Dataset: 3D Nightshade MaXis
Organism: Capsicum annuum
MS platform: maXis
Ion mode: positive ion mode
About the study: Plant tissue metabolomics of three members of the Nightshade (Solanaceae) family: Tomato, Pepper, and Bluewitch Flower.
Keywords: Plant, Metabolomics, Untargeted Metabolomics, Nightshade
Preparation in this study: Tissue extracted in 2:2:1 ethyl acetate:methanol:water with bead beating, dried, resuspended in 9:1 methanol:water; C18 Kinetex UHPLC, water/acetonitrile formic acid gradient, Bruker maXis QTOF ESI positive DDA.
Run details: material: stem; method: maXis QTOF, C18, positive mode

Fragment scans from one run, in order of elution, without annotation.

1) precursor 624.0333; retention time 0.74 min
-----
287.945  2
331.951  4
351.963  2
393.970  5
413.975  2
455.984  5
457.984  2
475.991  4
477.990  7
540.004  16
541.007  2
558.016  5
622.029  100
624.034  3
-----

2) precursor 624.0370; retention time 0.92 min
-----
331.954  2
393.969  6
413.977  3
415.972  4
455.990  4
457.977  2
475.995  4
477.991  7
540.006  14
541.003  2
558.017  10
622.029  100
-----

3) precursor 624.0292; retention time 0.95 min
-----
291.935  2
331.953  2
351.962  2
393.968  4
413.974  2
415.969  3
455.985  3
475.993  3
477.989  5
540.005  17
558.018  5
622.028  100
624.035  3
-----

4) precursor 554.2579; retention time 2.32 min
-----
124.113  31
217.044  6
217.086  5
554.259  100
-----

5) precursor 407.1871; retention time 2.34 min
-----
124.113  6
349.181  22
407.187  100
-----

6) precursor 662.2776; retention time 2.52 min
-----
110.098  15
147.041  8
177.054  15
500.229  6
662.280  100
-----

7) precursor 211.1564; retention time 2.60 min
-----
91.056  8
93.072  13
95.086  2
124.113  100
125.115  9
211.156  57
-----

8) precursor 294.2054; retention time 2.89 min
-----
93.073  4
110.098  17
121.103  5
294.205  100
-----

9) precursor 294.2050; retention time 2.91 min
-----
91.058  6
93.071  8
94.075  4
110.098  15
294.205  100
-----

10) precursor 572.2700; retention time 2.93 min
-----
96.083  4
109.027  3
124.113  55
125.117  8
127.038  6
137.097  3
145.051  2
187.059  6
189.089  2
219.099  5
287.052  3
324.216  100
325.219  25
326.220  2
486.264  2
528.277  4
572.269  45
-----

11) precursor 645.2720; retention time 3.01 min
-----
91.057  13
93.072  18
110.097  65
111.100  8
124.114  6
137.059  10
201.055  8
207.063  5
213.056  4
305.080  8
325.104  13
337.106  18
482.214  11
483.212  4
645.272  100
-----

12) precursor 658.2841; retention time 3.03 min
-----
124.113  56
125.115  5
137.062  4
219.103  5
338.108  3
658.284  100
-----

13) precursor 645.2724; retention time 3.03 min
-----
91.055  10
93.073  15
110.098  100
111.100  8
297.106  8
305.077  7
325.105  29
337.104  21
482.211  18
483.223  9
645.273  54
-----

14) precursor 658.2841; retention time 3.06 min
-----
124.113  46
137.060  5
140.064  7
658.285  100
-----

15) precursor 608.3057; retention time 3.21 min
-----
96.082  12
124.113  64
125.116  5
468.254  16
606.285  12
608.305  100
-----

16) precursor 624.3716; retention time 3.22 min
-----
110.097  20
124.112  2
187.149  4
224.126  4
245.937  3
287.943  2
289.944  3
331.955  3
351.958  2
393.970  5
413.973  5
426.300  3
444.309  7
445.313  4
455.990  3
475.995  3
477.990  8
540.004  16
541.007  4
558.017  7
622.030  100
624.373  4
-----

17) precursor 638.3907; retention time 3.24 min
-----
96.082  5
124.113  100
125.116  7
142.123  8
238.143  7
239.149  3
440.315  3
458.326  20
459.328  6
460.341  11
461.344  3
476.335  7
638.390  33
-----

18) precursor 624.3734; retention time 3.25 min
-----
110.098  10
111.102  3
224.128  3
245.943  3
291.938  3
351.962  4
353.959  3
391.973  2
393.969  6
413.976  3
414.966  2
415.969  3
416.952  2
444.309  4
455.986  5
475.994  3
477.988  12
478.994  2
540.005  20
541.008  6
558.016  11
622.030  100
-----

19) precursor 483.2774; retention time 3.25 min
-----
91.055  24
93.071  54
110.098  100
111.103  28
137.059  34
201.054  32
305.079  52
325.110  31
337.104  50
338.108  32
367.092  21
-----

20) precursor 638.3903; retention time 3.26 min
-----
93.071  3
96.083  5
124.113  100
125.117  11
133.103  2
142.123  12
147.116  2
238.142  7
239.149  8
440.311  3
458.325  20
459.328  7
460.340  18
461.340  3
476.337  8
477.341  2
638.388  39
-----

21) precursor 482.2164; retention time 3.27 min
-----
91.056  5
92.059  1
93.072  10
110.097  16
111.100  1
137.061  2
161.060  1
201.053  3
277.085  1
279.097  1
290.054  1
291.108  1
305.080  3
306.083  1
307.098  1
309.112  1
325.104  4
337.106  8
338.110  1
339.117  1
482.217  100
-----

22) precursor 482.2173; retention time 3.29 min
-----
91.057  5
93.072  8
94.073  1
110.098  24
111.100  2
137.060  5
161.062  1
201.054  4
249.096  1
277.084  2
293.077  1
294.089  1
305.079  6
306.083  2
307.094  1
309.114  1
319.093  1
325.106  3
326.107  1
337.106  10
338.108  1
482.217  100
-----

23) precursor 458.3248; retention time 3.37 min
-----
124.113  26
125.118  3
142.123  18
143.129  3
238.141  6
239.149  6
266.174  19
458.325  100
-----

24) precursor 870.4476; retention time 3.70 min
-----
96.084  6
97.032  4
121.101  3
124.113  100
125.116  11
127.038  5
140.107  4
142.123  16
187.059  6
231.043  3
238.143  13
239.152  4
240.152  4
374.265  8
424.320  4
442.332  65
443.334  21
444.342  16
445.354  5
460.341  21
461.342  5
870.446  22
-----

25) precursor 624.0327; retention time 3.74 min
-----
124.113  16
125.118  2
287.948  3
290.926  3
331.950  4
393.970  6
413.972  3
415.973  3
433.980  2
442.332  5
444.348  4
455.992  4
457.985  2
460.343  2
475.990  5
477.984  9
540.007  14
541.008  5
558.015  4
622.029  100
622.392  10
624.036  5
-----

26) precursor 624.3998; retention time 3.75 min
-----
96.083  4
124.113  100
125.117  6
140.107  4
142.123  12
238.143  11
239.149  5
442.329  17
443.334  4
444.346  23
445.348  6
460.340  10
461.345  3
540.004  3
622.028  17
622.395  55
624.401  6
-----

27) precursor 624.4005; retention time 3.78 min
-----
96.082  6
124.114  100
125.117  7
140.107  4
142.123  17
149.133  2
238.143  12
239.150  6
442.331  17
443.334  5
444.345  20
445.349  6
460.340  9
461.345  4
540.007  3
622.029  22
622.395  51
624.400  5
-----

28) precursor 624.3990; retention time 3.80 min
-----
96.083  3
124.112  61
125.116  8
140.106  3
142.123  11
238.144  4
239.147  5
331.953  6
351.958  4
393.968  5
442.330  11
443.333  3
444.346  12
445.348  5
455.987  4
460.337  4
475.990  3
477.988  8
540.003  16
558.014  6
622.028  100
622.393  18
-----

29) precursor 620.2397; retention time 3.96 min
-----
124.112  28
177.057  13
204.980  9
269.939  9
287.948  10
289.942  16
290.928  10
291.935  11
311.942  11
329.955  12
331.950  12
351.961  8
393.968  26
413.973  32
415.971  11
455.991  18
457.984  9
475.996  18
477.988  38
540.005  100
541.006  18
558.015  33
-----

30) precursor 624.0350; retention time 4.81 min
-----
269.930  2
289.941  3
291.934  3
331.953  2
351.957  2
393.971  3
413.978  3
455.985  4
457.981  2
475.991  5
477.990  7
540.006  14
541.011  3
558.016  4
622.029  100
624.029  2
-----

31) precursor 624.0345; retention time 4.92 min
-----
267.942  3
289.941  3
349.966  3
393.977  3
413.974  4
415.973  3
455.991  3
475.990  3
477.988  6
540.006  19
541.010  2
558.016  6
622.029  100
624.036  3
-----

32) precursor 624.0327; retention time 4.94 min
-----
204.972  2
289.942  4
290.926  2
311.949  2
351.958  3
393.968  3
413.978  3
415.973  5
455.985  4
457.987  2
475.996  3
477.986  5
478.976  3
540.006  15
558.015  7
622.029  100
624.032  3
-----

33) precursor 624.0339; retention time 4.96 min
-----
269.935  2
291.936  3
331.952  2
333.952  2
351.963  3
393.967  5
413.978  4
455.985  4
475.996  3
477.987  8
540.005  15
541.004  3
558.016  4
622.028  100
624.028  3
-----

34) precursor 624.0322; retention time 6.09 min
-----
245.937  3
393.965  4
413.970  3
415.969  3
455.985  3
475.996  4
477.987  8
540.006  17
541.010  4
558.014  5
622.029  100
624.035  2
-----

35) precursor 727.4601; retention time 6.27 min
-----
641.350  4
727.460  100
-----

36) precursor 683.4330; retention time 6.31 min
-----
575.504  3
683.435  100
-----

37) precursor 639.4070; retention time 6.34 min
-----
553.293  4
639.409  100
-----

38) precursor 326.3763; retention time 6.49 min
-----
186.221  16
326.376  100
-----

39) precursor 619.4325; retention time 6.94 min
-----
393.972  39
395.965  24
413.974  28
415.970  31
455.982  29
475.990  23
477.987  61
540.005  100
541.001  28
558.013  55
-----

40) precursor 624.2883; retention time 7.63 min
-----
331.952  4
393.968  4
413.972  4
455.985  7
459.214  4
475.991  6
477.987  9
485.233  4
503.241  4
531.236  13
532.243  4
540.004  24
541.014  4
549.255  13
550.256  4
558.021  6
559.231  12
560.239  10
591.261  18
592.261  6
622.028  100
624.285  25
-----

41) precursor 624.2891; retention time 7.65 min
-----
287.948  5
333.948  3
351.956  4
393.975  5
395.962  3
475.993  3
477.989  11
522.275  3
531.237  5
532.238  4
540.007  16
547.234  4
549.245  5
550.249  3
558.019  5
559.230  3
591.261  5
592.262  4
622.029  100
624.286  7
-----

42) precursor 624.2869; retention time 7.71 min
-----
331.949  5
393.972  6
455.992  5
475.210  9
476.213  5
477.990  8
487.216  6
488.216  6
533.254  14
534.258  9
540.006  21
549.247  6
558.015  7
561.249  39
562.250  34
593.275  21
594.280  10
595.279  5
621.269  95
622.029  100
622.274  82
624.282  5
-----

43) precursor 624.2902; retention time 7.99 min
-----
393.970  7
413.974  4
455.987  5
457.978  4
475.995  8
477.988  4
478.987  3
535.263  5
540.008  16
541.018  5
545.250  12
546.255  6
547.263  4
558.016  8
564.267  4
565.271  3
574.247  3
577.269  3
591.263  3
605.274  8
622.030  100
624.288  18
-----

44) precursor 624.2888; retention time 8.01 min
-----
393.970  9
455.984  5
459.210  7
475.998  6
477.989  8
486.199  6
535.271  7
540.006  22
541.011  5
545.253  57
546.256  20
547.260  4
558.014  5
563.268  5
564.271  5
573.253  14
574.252  10
591.263  9
605.274  44
606.279  24
622.028  100
624.288  26
-----

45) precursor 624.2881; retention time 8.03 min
-----
289.941  4
331.953  4
415.969  4
455.986  4
459.216  3
475.996  7
477.989  9
485.230  3
503.244  4
540.005  15
545.254  38
546.257  19
547.261  4
558.017  4
563.263  5
564.271  3
573.248  10
574.250  11
605.275  27
606.278  18
622.029  100
624.286  10
-----

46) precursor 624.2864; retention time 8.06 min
-----
191.955  4
267.943  4
268.982  3
291.932  4
331.954  3
391.975  5
393.972  4
413.973  3
415.966  4
455.982  4
476.001  3
477.990  11
540.003  16
545.251  24
546.255  6
558.024  11
573.249  11
605.276  10
606.284  6
607.279  4
622.028  100
624.286  5
-----
